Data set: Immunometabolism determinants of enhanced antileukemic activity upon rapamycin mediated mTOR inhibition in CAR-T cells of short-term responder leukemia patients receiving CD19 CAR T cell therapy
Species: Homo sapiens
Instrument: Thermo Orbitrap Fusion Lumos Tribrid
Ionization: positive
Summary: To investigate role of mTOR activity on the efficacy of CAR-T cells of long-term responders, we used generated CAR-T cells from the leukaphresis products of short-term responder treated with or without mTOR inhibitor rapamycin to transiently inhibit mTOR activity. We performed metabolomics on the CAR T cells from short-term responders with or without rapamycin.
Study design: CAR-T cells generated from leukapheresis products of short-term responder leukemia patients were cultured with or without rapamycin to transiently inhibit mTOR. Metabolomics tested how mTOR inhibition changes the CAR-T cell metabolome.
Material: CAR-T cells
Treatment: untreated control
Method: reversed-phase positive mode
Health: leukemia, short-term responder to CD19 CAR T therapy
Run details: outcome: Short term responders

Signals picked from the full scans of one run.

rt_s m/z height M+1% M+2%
728 241.1799 4.4e5 - -
728 311.2695 1.4e6 23 -
730 213.1484 9.4e5 15 -
730 230.1752 8.0e5 - -
730 466.2279 5.6e5 - -
730 371.1678 3.0e5 - -
731 257.0573 1.0e6 - -
731 471.1833 7.9e5 - -
731 274.0839 4.6e5 - -
731 159.0804 3.9e5 - -
731 279.0393 3.9e5 - -
732 227.1464 3.0e5 - -
732 323.1472 1.1e6 - -
732 173.1325 3.5e5 - -
732 138.1277 3.5e5 - -
733 180.1748 2.0e6 - -
733 270.1853 1.1e6 - -
733 163.1481 9.1e5 - -
733 208.1696 7.1e5 - -
733 181.1588 7.0e5 - -
733 227.1643 6.5e5 - -
733 245.1748 5.4e5 - -
733 289.2488 3.8e5 - -
735 365.1570 3.2e5 - -
736 253.1049 4.3e5 - -
737 214.2529 1.4e6 19 -
737 482.2595 3.0e5 - -
738 371.2052 4.1e5 - -
739 232.1909 3.8e5 - -
740 442.3374 1.5e6 28 -
740 200.2372 1.2e6 - -
740 197.1536 9.6e5 - -
740 365.1941 6.2e5 - -
740 425.3111 4.3e5 - -
741 236.1623 1.9e6 20 -
741 284.9612 7.4e5 - -
741 215.1641 4.4e5 - -
742 230.2480 1.5e6 - -
742 350.2172 9.5e5 - -
742 471.2199 5.2e5 - -
742 300.1806 4.6e5 - -
742 415.2321 3.2e5 - -
742 322.1861 1.3e6 - -
742 396.2226 7.5e5 - -
742 286.9583 7.3e5 - -
743 327.1415 1.0e6 - -
743 475.2146 4.7e5 - -
744 401.1782 1.1e6 25 -
744 470.2592 4.5e5 - -
744 424.2542 3.3e5 - -
745 243.1592 7.4e5 - -
745 268.1907 5.2e5 - -
746 256.1908 5.5e5 - -
746 238.1803 5.3e5 - -
746 383.1676 4.0e5 - -
747 272.2585 9.4e5 - -
747 210.1853 3.4e5 - -
747 228.1960 4.6e5 - -
747 288.2535 3.4e5 - -
748 225.1851 3.8e5 - -
748 349.1624 3.6e5 - -
748 304.2121 3.3e5 - -
748 344.2067 1.1e6 - -
748 200.2373 7.8e5 - -
748 440.3217 4.7e5 - -
749 351.2149 9.2e5 - -
749 288.2900 8.6e5 - -
749 383.1741 8.2e5 - -
749 302.1964 7.5e5 - -
749 513.2669 6.3e5 - -
750 199.1693 1.2e6 - -
750 167.1430 5.0e5 - -
750 392.2642 5.0e5 - -
750 330.2275 3.8e5 - -
750 185.1536 3.2e5 - -
751 311.2218 1.5e6 21 -
751 261.1098 5.0e5 - -
751 163.0753 3.9e5 - -
752 557.2202 6.4e5 - -
752 408.2592 6.2e5 - -
752 552.2652 4.7e5 - -
752 293.1366 4.3e5 - -
752 379.1729 3.6e5 - -
753 214.2529 1.4e6 - -
753 444.2281 4.0e5 - -
753 318.2459 3.0e5 - -
754 271.1904 5.7e5 - -
754 271.2267 3.1e5 - -
755 295.1702 1.1e6 - -
755 240.1959 9.4e5 - -
755 258.2063 6.5e5 - -
755 288.2171 3.2e5 - -
756 151.1481 3.1e5 - -
757 230.2480 8.3e5 - -
757 378.2486 3.4e5 - -
757 517.2617 8.6e5 32 -
757 263.1640 8.5e5 - -
758 297.1696 1.0e6 - -
759 297.1859 7.1e5 - -
759 313.1807 4.1e5 - -
759 274.2014 3.8e5 - -
759 399.2374 3.8e5 - -
760 591.2985 4.0e5 - -
760 219.0952 3.3e5 - -
761 533.2566 4.9e5 - -
762 500.3793 1.6e6 25 -
762 192.1383 4.8e5 - -
762 327.2165 4.9e5 - -
762 227.1643 3.1e5 - -
764 291.1958 8.9e5 - -
764 239.2007 5.3e5 - -
764 390.2122 3.6e5 - -
764 362.1808 3.2e5 - -
764 344.2430 6.9e5 - -
765 349.1988 1.1e6 - -
765 175.1482 8.3e5 - -
765 429.2477 5.6e5 - -
765 183.1744 3.5e5 - -
765 300.1807 3.3e5 - -
765 258.2064 3.1e5 - -
766 211.1692 1.5e6 - -
766 193.1587 1.1e6 - -
766 229.1800 5.8e5 - -
766 451.2306 5.1e5 - -
766 575.3036 5.0e5 - -
767 370.1916 3.6e5 - -
767 387.3218 3.3e5 - -
767 301.0755 1.5e6 25 -
767 256.1807 1.3e6 - -
767 302.2328 6.9e5 - -
767 557.1789 5.7e5 - -
767 191.1431 4.9e5 - -
767 409.2585 3.0e5 - -
768 251.2006 1.6e6 - -
768 293.1092 5.6e5 - -
768 316.1755 3.3e5 - -
769 257.1746 1.0e6 - -
769 455.2642 3.3e5 - -
770 302.3056 1.1e6 - -
770 343.1879 7.4e5 - -
770 252.2040 3.0e5 - -
770 502.2693 3.4e5 - -
771 498.3633 3.9e5 - -
771 258.2792 3.7e5 - -
771 404.2280 3.3e5 - -
772 437.2147 5.2e5 - -
772 527.2828 3.8e5 - -
772 291.1585 3.0e5 - -
773 262.1778 1.5e6 - -
773 223.1695 1.0e6 - -
773 265.1797 7.2e5 - -
773 300.2172 3.6e5 - -
773 255.1591 2.1e6 16 -
773 659.4042 1.2e6 41 -
773 273.1880 9.3e5 - -
773 272.1857 4.8e5 - -
773 330.2061 4.8e5 - -
773 225.1963 4.7e5 - -
773 335.1837 4.7e5 - -
773 225.0432 3.5e5 - -
773 313.2009 3.2e5 - -
774 239.1827 1.3e6 - -
774 224.0634 6.7e5 - -
774 225.0607 5.1e5 - -
774 423.1993 4.2e5 - -
775 248.0589 4.4e5 - -
775 339.2160 3.7e5 - -
775 392.2642 3.0e5 - -
775 241.1799 4.6e5 - -
775 244.1545 3.0e5 - -
776 254.2115 1.7e6 15 -
776 272.2221 1.3e6 17 -
776 225.1487 6.2e5 - -
776 279.1950 5.2e5 - -
776 343.2954 4.6e5 - -
776 297.2062 4.5e5 - -
776 421.2204 3.5e5 - -
776 388.2693 3.5e5 - -
776 343.2111 3.1e5 - -
776 559.3086 5.2e5 - -
777 337.2006 4.6e5 - -
777 587.3036 3.2e5 - -
778 221.1537 6.2e5 - -
778 316.3210 4.0e5 - -
778 414.3004 3.4e5 - -
779 355.2457 1.1e6 - -
780 413.2533 1.4e6 - -
780 279.2318 1.3e6 - -
780 297.2426 1.0e6 - -
780 333.2635 8.5e5 - -
780 435.2358 7.7e5 - -
780 395.2423 6.8e5 - -
780 330.2275 3.8e5 - -
780 221.1173 3.4e5 - -
780 290.1964 3.2e5 - -
780 477.2300 3.1e5 - -
780 573.2880 4.8e5 - -
780 430.2800 4.5e5 - -
780 282.2791 3.6e5 - -
780 407.2046 3.3e5 - -
781 485.2724 6.1e5 - -
781 169.1223 3.9e5 - -
781 527.2462 3.8e5 - -
781 427.2682 3.5e5 - -
782 409.1621 1.6e6 26 -
782 432.2379 1.4e6 26 -
783 307.1887 1.8e6 21 -
783 558.4208 1.2e6 38 -
783 307.1533 7.9e5 - -
783 304.3002 6.0e5 - -
783 571.3091 4.1e5 - -
783 121.0648 3.5e5 - -
783 363.2162 3.3e5 - -
784 268.1989 8.8e5 - -
784 249.1850 5.2e5 - -
784 171.1379 4.0e5 - -
784 374.2535 3.0e5 - -
784 633.3454 3.0e5 - -
785 415.2115 5.8e5 - -
785 372.3106 3.7e5 - -
785 265.1046 3.4e5 - -
785 371.2790 4.2e5 - -
785 412.3210 3.5e5 - -
785 328.2483 3.0e5 - -
786 285.2062 1.0e6 - -
786 226.1228 8.1e5 - -
786 437.2538 3.5e5 - -
786 417.2099 3.3e5 - -
786 449.1489 7.3e5 27 -
787 453.3689 3.4e5 - -
787 217.1223 3.3e5 - -
787 490.3009 3.2e5 - -
787 270.2145 3.1e5 - -
788 149.0233 1.0e6 - -
788 177.0547 7.1e5 - -
788 263.1641 1.1e6 - -
788 223.0963 3.6e5 - -
789 242.2116 9.4e5 - -
789 321.2048 3.4e5 - -
789 299.3060 3.0e5 - -
790 341.2321 4.4e5 - -
790 404.2281 3.5e5 - -
790 432.2591 5.4e5 - -
790 272.2585 3.9e5 - -
791 323.2213 3.2e5 - -
791 495.2960 3.4e5 - -
793 449.3485 5.7e5 - -
793 768.5380 7.4e5 - -
794 543.3143 3.6e5 - -
794 525.2672 3.3e5 - -
794 414.2156 3.3e5 - -
794 333.1674 1.1e6 - -
794 437.1933 5.0e5 - -
794 432.2383 4.6e5 - -
794 219.1745 4.2e5 - -
794 304.2123 3.0e5 - -
795 255.1955 2.1e6 19 -
795 255.1223 8.1e5 - -
795 276.1934 7.5e5 - -
795 171.1379 6.8e5 - -
795 237.1120 6.8e5 - -
795 272.2221 4.1e5 - -
795 191.1794 3.5e5 - -
795 571.2725 3.0e5 - -
795 300.2533 3.0e5 - -
796 329.0051 2.1e6 - -
796 299.1845 4.8e5 - -
796 331.0022 6.5e5 - -
796 478.3010 4.8e5 - -
797 267.1216 8.0e5 - -
797 302.2328 3.4e5 - -
797 397.2581 3.2e5 - -
797 404.2279 3.1e5 - -
797 419.2427 3.1e5 - -
797 269.2111 1.2e6 19 -
797 216.1383 5.8e5 - -
797 615.3350 4.0e5 - -
797 569.2932 3.8e5 - -
797 471.2577 3.5e5 - -
797 527.2838 3.3e5 - -
797 279.1209 3.3e5 - -
798 453.1884 4.1e5 - -
798 526.2870 3.9e5 - -
798 469.2782 3.6e5 - -
798 502.2929 3.1e5 - -
799 415.1941 5.6e5 - -
799 360.2380 5.1e5 - -
799 539.2829 4.9e5 - -
799 411.2367 4.5e5 - -
799 431.2064 4.5e5 - -
799 393.2264 3.9e5 - -
799 477.2300 3.4e5 - -
799 480.2808 3.4e5 - -
799 427.2685 3.2e5 - -
799 195.9934 3.1e5 - -
799 376.1965 3.0e5 - -
800 616.4633 1.0e6 36 -
800 297.1327 8.8e5 - -
800 490.3010 3.8e5 - -
800 453.2475 4.7e5 - -
800 499.2887 4.3e5 - -
800 183.1380 3.5e5 - -
801 333.2046 3.6e5 - -
801 346.2588 3.2e5 - -
802 283.1905 1.4e6 19 -
802 305.1735 4.6e5 - -
802 550.3223 3.3e5 - -
802 452.2492 8.4e5 - -
802 281.2111 5.6e5 - -
802 457.2045 4.5e5 - -
802 300.2172 4.0e5 - -
802 416.2645 3.8e5 - -
802 422.2749 3.1e5 - -
802 417.2101 3.1e5 - -
803 448.1651 9.2e5 - -
803 328.2483 5.4e5 - -
804 138.9953 3.0e5 - -
804 446.2746 4.9e5 - -
804 167.0702 3.2e5 - -
804 463.2684 3.1e5 - -
805 221.1901 3.4e5 - -
805 402.3577 3.8e5 - -
806 613.3192 3.5e5 - -
806 525.2672 3.1e5 - -
807 332.3311 1.0e6 - -
807 453.1676 1.0e6 - -
807 279.2318 1.0e6 - -
807 631.3298 3.9e5 - -
808 281.1380 1.8e6 - -
808 135.0804 1.1e6 - -
808 337.2356 8.8e5 - -
808 295.1162 5.4e5 - -
808 107.0855 3.0e5 - -
808 295.1905 1.6e6 - -
808 284.3312 4.6e5 - -
808 263.2005 3.6e5 - -
809 400.3421 6.2e5 - -
809 474.2698 3.4e5 - -
809 502.2935 3.1e5 - -
809 611.3403 3.1e5 - -
810 235.1329 8.1e5 - -
810 330.1910 3.4e5 - -
810 629.3146 3.0e5 - -
811 313.2375 1.4e6 18 -
811 191.1430 9.1e5 - -
811 330.2640 5.8e5 - -
812 256.2271 7.4e5 - -
812 231.2110 4.5e5 - -
812 249.2213 4.0e5 - -
812 153.0546 3.8e5 - -
812 307.2261 3.8e5 - -
812 418.2802 3.5e5 - -
812 462.3061 3.0e5 - -
813 251.1642 1.2e6 - -
813 267.2319 7.0e5 - -
813 388.3420 3.3e5 - -
813 581.3304 3.2e5 - -
813 449.2898 3.1e5 - -
813 310.2016 4.3e5 - -
813 489.2304 3.1e5 - -
813 532.3119 3.0e5 - -
814 534.2554 3.8e5 - -
814 395.2422 3.4e5 - -
814 474.3061 3.3e5 - -
814 344.2066 3.2e5 - -
814 313.2011 3.2e5 - -
814 221.1903 3.8e5 - -
814 243.1953 3.3e5 - -
815 515.2462 5.3e5 - -
815 172.1696 5.2e5 - -
815 263.1639 3.4e5 - -
816 557.2931 7.3e5 - -
816 407.2421 4.5e5 - -
816 459.2575 3.7e5 - -
816 455.2640 3.4e5 - -
816 316.2119 3.4e5 - -
816 423.2742 3.2e5 - -
816 453.2832 3.1e5 - -
816 100.0135 3.0e5 - -
816 111.0440 3.0e5 - -
816 355.0699 6.0e5 - -
816 500.2541 3.0e5 - -
817 674.5045 9.8e5 38 -
817 369.2630 4.2e5 - -
817 326.3782 9.6e5 - -
817 191.1795 6.2e5 - -
817 244.2272 3.1e5 - -
817 378.2486 3.0e5 - -
818 351.2528 4.8e5 - -
818 316.2485 3.6e5 - -
818 391.2466 4.4e5 - -
818 409.1837 3.0e5 - -
819 628.1838 1.9e6 27 -
819 541.2986 6.9e5 - -
819 151.1481 3.7e5 - -
819 448.2906 3.5e5 - -
819 165.1638 3.4e5 - -
819 321.2052 3.3e5 - -
820 599.3405 4.1e5 - -
820 479.2623 3.5e5 - -
